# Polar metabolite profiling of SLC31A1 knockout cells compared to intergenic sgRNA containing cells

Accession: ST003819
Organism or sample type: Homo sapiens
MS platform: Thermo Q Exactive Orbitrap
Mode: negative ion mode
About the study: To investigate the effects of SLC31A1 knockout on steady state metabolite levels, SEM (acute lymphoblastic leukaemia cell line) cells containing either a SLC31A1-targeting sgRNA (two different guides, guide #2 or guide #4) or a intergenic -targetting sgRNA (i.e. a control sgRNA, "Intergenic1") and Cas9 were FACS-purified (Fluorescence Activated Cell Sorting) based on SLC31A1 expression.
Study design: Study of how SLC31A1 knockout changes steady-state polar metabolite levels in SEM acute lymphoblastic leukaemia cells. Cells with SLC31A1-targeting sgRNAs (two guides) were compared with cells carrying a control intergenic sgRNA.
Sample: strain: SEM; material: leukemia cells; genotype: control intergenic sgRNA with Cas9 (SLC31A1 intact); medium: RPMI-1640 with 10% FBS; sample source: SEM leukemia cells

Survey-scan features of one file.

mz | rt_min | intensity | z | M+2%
794.732 | 18.34 | 1.2e5 | - | -
80.012 | 18.36 | 1.3e6 | - | -
746.747 | 18.36 | 1.8e5 | - | -
724.088 | 18.36 | 1.2e5 | - | -
832.716 | 18.36 | 1.2e5 | - | -
830.053 | 18.36 | 1.1e5 | - | -
852.717 | 18.36 | 9.7e4 | - | -
726.751 | 18.37 | 2.4e5 | - | -
673.770 | 18.37 | 2.2e5 | - | -
693.765 | 18.37 | 1.8e5 | - | -
620.786 | 18.37 | 1.8e5 | 1 | -
779.735 | 18.37 | 1.7e5 | - | -
587.798 | 18.37 | 1.1e5 | - | -
840.705 | 18.39 | 2.5e5 | - | -
375.869 | 18.39 | 2.1e5 | 1 | -
562.800 | 18.39 | 1.8e5 | - | -
640.782 | 18.39 | 1.8e5 | - | -
946.671 | 18.39 | 1.7e5 | - | -
754.736 | 18.39 | 1.4e5 | 1 | -
701.752 | 18.39 | 1.4e5 | - | -
567.802 | 18.39 | 1.3e5 | - | -
310.878 | 18.41 | 1.3e6 | 1 | 7
350.870 | 18.41 | 1.0e6 | 1 | 6
416.842 | 18.41 | 9.9e5 | 1 | 5
456.834 | 18.41 | 4.6e5 | - | -
408.855 | 18.41 | 4.3e5 | - | -
522.806 | 18.41 | 3.0e5 | - | -
628.773 | 18.41 | 3.0e5 | - | -
355.873 | 18.41 | 2.4e5 | - | -
734.738 | 18.41 | 2.4e5 | 1 | -
681.756 | 18.41 | 1.3e5 | - | -
284.898 | 18.41 | 1.3e5 | - | -
648.768 | 18.41 | 1.1e5 | - | -
742.723 | 18.41 | 1.0e5 | - | -
787.721 | 18.41 | 9.5e4 | - | -
709.739 | 18.41 | 9.1e4 | - | -
750.714 | 18.43 | 1.5e5 | - | -
856.679 | 18.43 | 1.2e5 | - | -
636.760 | 18.43 | 1.0e5 | - | -
689.744 | 18.43 | 1.0e5 | - | -
656.755 | 18.43 | 1.0e5 | - | -
363.860 | 18.43 | 9.3e4 | - | -
962.644 | 18.43 | 9.1e4 | - | -
603.772 | 18.43 | 8.8e4 | - | -
472.808 | 18.45 | 2.9e5 | - | -
644.746 | 18.45 | 1.9e5 | - | -
538.779 | 18.45 | 1.7e5 | - | -
578.774 | 18.45 | 1.2e5 | - | -
766.688 | 18.45 | 1.1e5 | - | -
383.856 | 18.45 | 1.0e5 | - | -
872.653 | 18.45 | 9.8e4 | - | -
432.816 | 18.47 | 5.6e5 | 1 | 13
660.720 | 18.47 | 1.3e5 | - | -
424.829 | 18.47 | 1.3e5 | 1 | -
326.852 | 18.49 | 7.5e5 | 1 | 15
366.844 | 18.49 | 5.1e5 | - | -
488.782 | 18.49 | 2.1e5 | - | -
554.755 | 18.49 | 1.6e5 | - | -
676.697 | 18.49 | 1.2e5 | 1 | -
161.958 | 18.49 | 1.1e5 | - | -
440.803 | 18.49 | 1.1e5 | 1 | -
448.790 | 18.51 | 4.5e5 | - | -
384.816 | 18.51 | 8.8e4 | - | -
260.880 | 18.53 | 1.2e6 | 1 | 14
182.931 | 18.53 | 9.2e5 | 1 | 8
504.756 | 18.53 | 1.7e5 | - | -
140.940 | 18.53 | 1.4e5 | - | -
586.703 | 18.53 | 1.3e5 | - | -
570.729 | 18.53 | 1.3e5 | - | -
342.826 | 18.55 | 6.8e5 | 1 | 19
382.818 | 18.55 | 4.1e5 | - | -
156.952 | 18.55 | 2.5e5 | - | -
200.942 | 18.55 | 2.3e5 | - | -
398.792 | 18.60 | 3.6e5 | - | -
464.764 | 18.60 | 3.1e5 | 1 | 29
119.002 | 18.60 | 1.5e5 | - | -
432.921 | 18.60 | 9.7e4 | 1 | -
276.854 | 18.62 | 9.9e5 | 1 | 21
194.908 | 18.62 | 3.3e5 | - | -
480.737 | 18.62 | 3.0e5 | 1 | 37
520.730 | 18.62 | 1.4e5 | - | -
320.844 | 18.62 | 1.1e5 | - | -
72.970 | 18.64 | 1.4e6 | - | -
336.818 | 18.64 | 1.3e5 | - | -
74.968 | 18.64 | 1.2e5 | - | -
602.676 | 18.64 | 1.2e5 | - | -
141.974 | 18.64 | 1.1e5 | - | -
536.703 | 18.64 | 9.1e4 | - | -
416.764 | 18.64 | 9.0e4 | - | -
198.905 | 18.66 | 8.6e5 | 1 | 15
154.915 | 18.66 | 6.8e5 | - | -
358.800 | 18.66 | 5.3e5 | 1 | 27
292.828 | 18.66 | 3.8e5 | - | -
496.711 | 18.66 | 1.9e5 | - | -
374.774 | 18.66 | 1.9e5 | - | -
97.984 | 18.66 | 1.7e5 | - | -
156.913 | 18.66 | 9.6e4 | - | -
414.766 | 18.68 | 2.4e5 | - | -
216.916 | 18.68 | 1.1e5 | - | -
294.826 | 18.68 | 1.1e5 | - | -
158.909 | 18.72 | 9.5e4 | - | -
156.908 | 18.74 | 2.7e5 | - | -
138.020 | 18.76 | 3.5e5 | - | -
235.121 | 18.76 | 1.0e5 | 1 | -
154.947 | 18.94 | 4.7e5 | - | -
432.816 | 18.96 | 1.6e5 | - | -
366.845 | 18.98 | 2.2e5 | 1 | 18
350.871 | 19.04 | 1.7e5 | - | -
416.842 | 19.04 | 1.1e5 | - | -
310.878 | 19.06 | 2.7e5 | - | -
94.993 | 19.08 | 5.5e5 | - | -
96.977 | 19.10 | 2.0e5 | - | -
96.977 | 19.37 | 2.0e5 | - | -
94.993 | 19.72 | 5.9e5 | - | -
121.029 | 19.82 | 2.1e5 | - | -
94.993 | 19.90 | 6.1e5 | - | -
